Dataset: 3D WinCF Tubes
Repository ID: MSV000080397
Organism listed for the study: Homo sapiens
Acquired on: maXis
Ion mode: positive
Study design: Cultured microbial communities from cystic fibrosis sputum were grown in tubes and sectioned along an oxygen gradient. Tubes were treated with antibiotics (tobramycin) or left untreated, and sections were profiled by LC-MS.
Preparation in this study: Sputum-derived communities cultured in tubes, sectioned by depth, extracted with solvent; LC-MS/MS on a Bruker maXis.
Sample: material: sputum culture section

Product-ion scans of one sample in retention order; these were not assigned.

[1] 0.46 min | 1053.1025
peaks = {
    924.0132: 0.07,
    923.0101: 0.17,
    922.4933: 0.03,
    922.0068: 1.00,
    266.0547: 0.05,
    136.0653: 0.05,
    132.1030: 0.12
}

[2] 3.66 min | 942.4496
peaks = {
    760.4177: 0.87,
    746.2432: 1.00,
    728.2885: 0.86,
    710.3060: 0.85,
    641.2819: 0.91,
    486.7226: 0.99,
    244.1236: 0.73,
    214.1455: 0.85,
    170.0455: 0.74,
    166.0488: 0.85
}

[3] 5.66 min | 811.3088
peaks = {
    648.7735: 0.13,
    619.0365: 0.14,
    513.9768: 0.12,
    427.1308: 0.26,
    426.1397: 0.59,
    425.1357: 1.00,
    396.2277: 0.13,
    295.0205: 0.16,
    184.0817: 0.13,
    135.0202: 0.12
}

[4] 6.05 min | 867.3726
peaks = {
    730.4063: 0.06,
    484.3178: 0.06,
    455.1718: 0.13,
    454.1697: 0.49,
    453.1685: 1.00,
    451.0833: 0.06,
    437.2058: 0.13,
    275.0187: 0.05,
    157.0822: 0.08,
    125.0349: 0.06
}

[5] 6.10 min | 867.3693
peaks = {
    456.1711: 0.04,
    455.1685: 0.11,
    454.1694: 0.28,
    453.1685: 1.00
}

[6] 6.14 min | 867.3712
peaks = {
    455.1688: 0.13,
    454.1706: 0.27,
    453.1686: 1.00,
    438.1948: 0.03,
    437.1916: 0.06
}

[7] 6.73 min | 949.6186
peaks = {
    762.8691: 0.13,
    714.9993: 0.13,
    518.3182: 0.25,
    498.3492: 0.14,
    497.3387: 0.26,
    496.3410: 1.00,
    478.3253: 0.17,
    459.2437: 0.14,
    312.1951: 0.16,
    104.1080: 0.18
}

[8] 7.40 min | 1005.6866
peaks = {
    527.3853: 0.07,
    526.3704: 0.08,
    526.2803: 0.12,
    525.3705: 0.27,
    524.3727: 1.00,
    506.3557: 0.09,
    504.3198: 0.05,
    482.3223: 0.06,
    184.0808: 0.06,
    104.1084: 0.15
}

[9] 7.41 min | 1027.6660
peaks = {
    1013.6772: 0.11,
    808.6079: 0.09,
    550.4664: 0.09,
    549.3476: 0.08,
    548.3576: 0.21,
    547.3549: 0.61,
    546.3522: 1.00,
    524.3690: 0.20,
    487.2633: 0.13,
    186.0138: 0.08
}

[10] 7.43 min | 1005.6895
peaks = {
    546.3574: 0.37,
    526.3668: 0.42,
    525.3781: 0.52,
    524.4470: 0.29,
    524.3720: 1.00,
    487.2777: 0.21,
    184.0696: 0.37,
    168.8861: 0.13,
    105.1111: 0.23,
    104.1108: 0.13
}

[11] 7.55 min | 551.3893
peaks = {
    532.3777: 0.13,
    491.2586: 0.14,
    386.2644: 0.13,
    216.0549: 0.13,
    211.0989: 0.13,
    184.0733: 1.00,
    183.7784: 0.12,
    175.1245: 0.21,
    112.1104: 0.15,
    104.1091: 0.15
}

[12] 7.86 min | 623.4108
peaks = {
    506.3795: 0.08,
    419.2899: 0.09,
    321.2285: 0.08,
    228.0025: 0.09,
    225.1151: 0.08,
    224.1766: 0.09,
    211.0294: 0.10,
    185.0768: 0.16,
    184.0733: 1.00,
    110.1051: 0.10
}

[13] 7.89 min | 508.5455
peaks = {
    508.5440: 1.00,
    446.3878: 0.15,
    369.3313: 0.28,
    363.1789: 0.11,
    310.3083: 0.12,
    284.3129: 0.14,
    215.0800: 0.11,
    192.1032: 0.11,
    171.1696: 0.14,
    85.1068: 0.12
}

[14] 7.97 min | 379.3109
peaks = {
    379.3127: 1.00,
    319.8173: 0.06,
    288.2718: 0.06,
    197.1086: 0.06,
    195.0933: 0.10,
    184.0723: 0.07,
    183.0934: 0.16,
    182.0830: 0.37,
    152.0334: 0.06,
    140.0674: 0.06
}

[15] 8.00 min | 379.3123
peaks = {
    379.3116: 1.00,
    371.8986: 0.08,
    293.1990: 0.08,
    189.1585: 0.09,
    182.0839: 0.24,
    171.0709: 0.07,
    169.0761: 0.08,
    147.0865: 0.07,
    133.1031: 0.07,
    95.0633: 0.10
}

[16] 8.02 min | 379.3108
peaks = {
    379.3142: 1.00,
    310.3050: 0.13,
    230.1448: 0.13,
    219.1221: 0.10,
    189.0545: 0.12,
    186.0789: 0.10,
    184.0789: 0.25,
    183.0946: 0.12,
    124.9637: 0.12,
    110.9956: 0.15
}

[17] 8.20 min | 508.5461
peaks = {
    508.5454: 1.00,
    501.1511: 0.13,
    420.1538: 0.15,
    369.3363: 0.44,
    313.2711: 0.12,
    284.2968: 0.23,
    256.2625: 0.19,
    253.1505: 0.16,
    177.0688: 0.12,
    129.1063: 0.17
}

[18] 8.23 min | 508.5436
peaks = {
    508.5451: 1.00,
    505.4766: 0.10,
    451.3322: 0.16,
    424.3732: 0.10,
    369.3358: 0.35,
    257.2690: 0.11,
    256.2589: 0.12,
    184.0743: 0.13,
    117.9668: 0.09,
    98.9870: 0.11
}

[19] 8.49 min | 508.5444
peaks = {
    508.5471: 1.00,
    505.4590: 0.07,
    451.3366: 0.15,
    433.7573: 0.07,
    256.2664: 0.07,
    206.1463: 0.08,
    194.1532: 0.07,
    191.9904: 0.08,
    157.0224: 0.08,
    123.0820: 0.07
}

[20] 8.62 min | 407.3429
peaks = {
    407.3434: 1.00,
    278.1094: 0.03,
    265.2757: 0.03,
    264.2727: 0.04,
    196.1033: 0.04,
    195.0929: 0.03,
    184.0723: 0.17,
    183.0935: 0.03,
    182.0829: 0.09,
    154.0646: 0.03
}

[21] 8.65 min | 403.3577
peaks = {
    385.3521: 1.00,
    310.3328: 0.69,
    282.0814: 0.71,
    277.2661: 0.72,
    213.1622: 0.73,
    185.0768: 0.81,
    155.0111: 0.78,
    125.0038: 0.73,
    124.0852: 0.72,
    97.1013: 0.70
}

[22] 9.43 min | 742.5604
peaks = {
    742.5637: 0.09,
    684.4607: 0.09,
    683.4937: 0.10,
    605.5533: 0.37,
    604.5350: 0.09,
    603.5346: 0.39,
    601.5112: 0.09,
    558.4843: 0.22,
    265.2492: 0.09,
    184.0745: 1.00
}

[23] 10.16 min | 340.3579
peaks = {
    340.3580: 1.00,
    320.2366: 0.14,
    296.2951: 0.12,
    261.1188: 0.12,
    184.0721: 0.15,
    158.1526: 0.12,
    111.1167: 0.12,
    107.0869: 0.12,
    95.0883: 0.13,
    88.0747: 0.12
}

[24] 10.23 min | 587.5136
peaks = {
    584.6024: 0.06,
    546.3577: 0.06,
    545.3590: 0.09,
    425.3922: 0.05,
    251.1827: 0.27,
    250.1778: 1.00,
    250.1228: 0.05,
    236.0962: 0.05,
    154.0201: 0.04,
    133.1074: 0.05
}

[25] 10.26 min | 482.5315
peaks = {
    482.5344: 0.54,
    480.5511: 1.00,
    327.3138: 0.16,
    326.3053: 0.17,
    267.0692: 0.13,
    188.1643: 0.15,
    180.1396: 0.13,
    148.1127: 0.12,
    104.0458: 0.13,
    104.0154: 0.14
}

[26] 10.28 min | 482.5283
peaks = {
    482.5308: 0.41,
    480.5507: 1.00,
    464.5130: 0.19,
    441.2977: 0.14,
    363.3457: 0.13,
    326.3019: 0.15,
    254.2863: 0.33,
    242.2850: 0.13,
    226.2516: 0.13,
    133.0869: 0.15
}

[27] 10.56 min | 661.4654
peaks = {
    661.4633: 1.00,
    658.4988: 0.17,
    651.9468: 0.17,
    489.3499: 0.32,
    467.3721: 0.21,
    405.2263: 0.28,
    363.1796: 0.24,
    221.2250: 0.18,
    184.0776: 0.20,
    161.0987: 0.15
}

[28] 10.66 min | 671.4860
peaks = {
    671.4869: 1.00,
    669.4691: 0.07,
    587.3680: 0.07,
    537.5423: 0.08,
    391.2543: 0.14,
    339.2879: 0.11,
    311.2961: 0.08,
    294.2190: 0.11,
    282.2985: 0.07,
    135.1217: 0.07
}

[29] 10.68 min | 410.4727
peaks = {
    410.4731: 1.00,
    408.3247: 0.17,
    378.7531: 0.09,
    311.1668: 0.06,
    223.1124: 0.09,
    213.1196: 0.06,
    186.2221: 0.06,
    184.0737: 0.07,
    109.0978: 0.06,
    97.0641: 0.07
}

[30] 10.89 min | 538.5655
peaks = {
    536.5792: 0.88,
    312.3155: 0.14,
    310.3258: 0.12,
    299.3063: 0.18,
    283.2824: 0.22,
    282.2797: 1.00,
    281.2969: 0.28,
    265.2811: 0.14,
    252.2622: 0.12,
    226.1693: 0.12
}
